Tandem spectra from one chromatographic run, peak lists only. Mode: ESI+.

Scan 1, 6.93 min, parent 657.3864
203.056 / 12.9
216.063 / 11.5
256.101 / 2.8
270.110 / 17.5
271.116 / 9.9
272.126 / 6.1
273.132 / 4.9
340.188 / 100.0
341.187 / 26.2
342.192 / 6.8

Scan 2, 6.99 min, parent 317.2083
121.064 / 4.5
123.045 / 5.2
135.005 / 4.0
149.060 / 8.3
177.055 / 56.2
178.055 / 7.8
189.094 / 4.6
194.081 / 100.0
195.083 / 8.9
220.107 / 4.9
233.116 / 3.7
248.135 / 5.4
317.210 / 43.3

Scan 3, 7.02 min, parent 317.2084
135.008 / 6.8
149.059 / 10.5
164.080 / 13.1
177.054 / 52.7
178.058 / 7.4
194.081 / 100.0
195.082 / 10.7
248.141 / 12.1
250.143 / 5.5
282.273 / 5.5
300.293 / 7.0
317.208 / 49.7

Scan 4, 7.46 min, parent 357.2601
107.049 / 12.2
177.055 / 16.8
179.034 / 100.0
180.036 / 15.8
195.064 / 18.6
207.063 / 6.4
283.098 / 11.2
299.089 / 6.6
301.105 / 10.0
302.107 / 4.2
357.261 / 20.4

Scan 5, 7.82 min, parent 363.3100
147.083 / 6.5
155.035 / 5.9
167.035 / 41.5
169.052 / 7.1
179.035 / 6.1
179.072 / 6.0
203.069 / 8.1
221.081 / 48.5
222.083 / 6.4
223.096 / 33.2
224.097 / 5.2
239.092 / 100.0
240.094 / 14.4

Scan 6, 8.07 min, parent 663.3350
543.379 / 3.4
544.389 / 2.7
563.399 / 3.1
661.395 / 7.9
663.337 / 100.0

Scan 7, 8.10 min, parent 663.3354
133.089 / 5.3
280.262 / 2.9
543.382 / 8.3
661.393 / 15.9
663.334 / 100.0

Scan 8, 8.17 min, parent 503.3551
463.258 / 4.5
503.356 / 100.0

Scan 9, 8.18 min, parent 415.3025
132.102 / 15.3
257.119 / 5.5
309.278 / 26.8
310.283 / 8.9
415.301 / 100.0

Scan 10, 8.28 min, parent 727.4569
133.086 / 2.5
727.459 / 100.0

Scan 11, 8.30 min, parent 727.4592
133.090 / 1.3
727.460 / 100.0

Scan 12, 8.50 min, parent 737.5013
737.501 / 100.0

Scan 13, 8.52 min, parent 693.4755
693.299 / 0.5
693.475 / 100.0

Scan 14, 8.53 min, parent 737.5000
737.498 / 100.0

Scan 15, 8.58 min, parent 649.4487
133.086 / 1.5
649.448 / 100.0

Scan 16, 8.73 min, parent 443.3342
296.331 / 3.1
301.145 / 3.1
309.280 / 28.3
310.279 / 13.1
324.326 / 4.7
443.334 / 100.0

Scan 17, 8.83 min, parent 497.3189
133.086 / 12.4
144.079 / 8.6
177.111 / 10.8
289.163 / 6.3
333.189 / 6.0
377.218 / 14.1
399.274 / 6.9
419.205 / 9.5
494.302 / 5.9
497.319 / 100.0

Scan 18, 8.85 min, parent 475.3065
133.085 / 12.6
144.075 / 5.8
177.113 / 6.2
221.139 / 3.7
282.279 / 13.0
311.295 / 3.8
333.192 / 5.8
375.202 / 4.0
377.218 / 6.6
379.212 / 4.7
419.223 / 5.3
473.343 / 9.5
475.306 / 100.0

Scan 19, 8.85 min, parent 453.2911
144.076 / 9.8
177.113 / 10.0
285.108 / 23.2
333.192 / 10.7
341.140 / 10.4
383.179 / 16.9
385.202 / 8.4
453.293 / 100.0

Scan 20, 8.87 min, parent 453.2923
133.087 / 6.8
144.076 / 5.6
177.117 / 5.9
221.135 / 6.0
285.113 / 14.9
289.163 / 6.0
327.186 / 7.6
385.195 / 7.0
437.231 / 5.5
453.291 / 100.0

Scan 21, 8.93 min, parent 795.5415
283.260 / 2.5
795.543 / 100.0

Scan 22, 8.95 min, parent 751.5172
751.517 / 100.0

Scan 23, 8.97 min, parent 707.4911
707.200 / 0.6
707.491 / 100.0

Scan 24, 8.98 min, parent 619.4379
619.439 / 100.0

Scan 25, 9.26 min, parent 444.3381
151.040 / 3.6
163.039 / 8.2
189.063 / 4.1
217.085 / 20.2
219.101 / 7.6
223.097 / 12.4
231.101 / 11.5
235.098 / 10.7
236.099 / 4.7
237.111 / 6.5
249.113 / 30.0
250.119 / 9.5
285.146 / 5.2
291.159 / 10.0
303.161 / 19.2
304.163 / 5.4
321.170 / 47.2
322.172 / 9.6
325.310 / 10.5
444.338 / 100.0

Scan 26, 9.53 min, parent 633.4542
633.454 / 100.0

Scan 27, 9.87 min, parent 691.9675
133.086 / 92.6
177.112 / 66.2
188.099 / 52.9
333.177 / 100.0

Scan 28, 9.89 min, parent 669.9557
133.088 / 100.0
144.078 / 63.5
166.092 / 98.3
177.111 / 68.3
188.104 / 27.7
221.139 / 31.3
289.161 / 25.4
377.212 / 39.8

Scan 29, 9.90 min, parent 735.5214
735.401 / 4.2
735.519 / 100.0

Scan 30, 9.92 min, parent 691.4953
569.247 / 2.3
691.495 / 100.0

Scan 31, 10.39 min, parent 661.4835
661.393 / 4.2
661.483 / 100.0

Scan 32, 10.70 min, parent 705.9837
133.086 / 91.7
144.076 / 61.6
166.091 / 34.1
169.197 / 28.4
177.113 / 100.0
178.113 / 27.0
188.099 / 36.3
210.115 / 38.2
221.137 / 27.0
293.136 / 33.4
463.253 / 33.4
543.382 / 31.5

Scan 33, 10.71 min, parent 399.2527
121.064 / 4.1
175.039 / 10.5
175.076 / 8.1
187.111 / 3.9
199.078 / 5.6
201.129 / 11.2
203.067 / 3.6
205.085 / 5.2
211.111 / 7.1
215.066 / 6.5
215.107 / 7.7
217.087 / 90.9
218.088 / 9.0
229.121 / 30.0
239.107 / 5.0
257.117 / 75.8
258.122 / 17.5
259.104 / 3.6
271.135 / 6.5
273.149 / 25.3
274.150 / 4.3
275.128 / 100.0
276.130 / 18.8
277.137 / 6.0
331.192 / 6.7
382.395 / 4.8
397.329 / 10.2

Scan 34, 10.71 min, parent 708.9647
133.088 / 9.8
144.076 / 8.9
166.089 / 8.9
177.111 / 7.8
188.104 / 5.5
377.205 / 5.8
708.961 / 100.0

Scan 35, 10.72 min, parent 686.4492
133.086 / 12.6
141.161 / 7.0
144.076 / 8.6
177.111 / 9.0
188.102 / 5.0
686.448 / 100.0

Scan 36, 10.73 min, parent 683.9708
133.086 / 91.2
144.076 / 72.4
166.090 / 68.2
177.112 / 100.0
188.099 / 27.3
210.117 / 26.4
221.141 / 33.9
377.215 / 41.5
421.241 / 26.2
515.341 / 27.5
527.380 / 22.6

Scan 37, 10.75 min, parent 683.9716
133.087 / 100.0
144.075 / 45.6
166.090 / 71.3
177.113 / 76.2
188.103 / 51.0
210.114 / 30.8
221.136 / 40.3
289.159 / 28.9
658.368 / 26.7

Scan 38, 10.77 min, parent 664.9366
133.088 / 3.2
144.075 / 8.7
166.093 / 5.4
177.112 / 4.1
333.190 / 6.2
377.207 / 3.7
421.236 / 4.6
664.936 / 100.0

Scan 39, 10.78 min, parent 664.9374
133.087 / 6.1
144.078 / 6.1
166.089 / 5.8
177.113 / 11.4
188.106 / 7.7
221.133 / 6.3
289.163 / 4.2
377.202 / 4.1
421.236 / 7.3
664.937 / 100.0

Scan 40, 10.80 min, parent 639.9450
133.086 / 100.0
144.077 / 58.7
155.099 / 25.9
166.091 / 55.7
177.113 / 98.3
188.100 / 35.0
377.211 / 65.2
421.239 / 35.8
455.332 / 24.2
457.303 / 25.2
463.248 / 32.8
557.421 / 27.1

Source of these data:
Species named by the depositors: Homo sapiens
MS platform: maXis
Sample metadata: health: asthma; material: child mattress dust
Study: Mattress Dust
Repository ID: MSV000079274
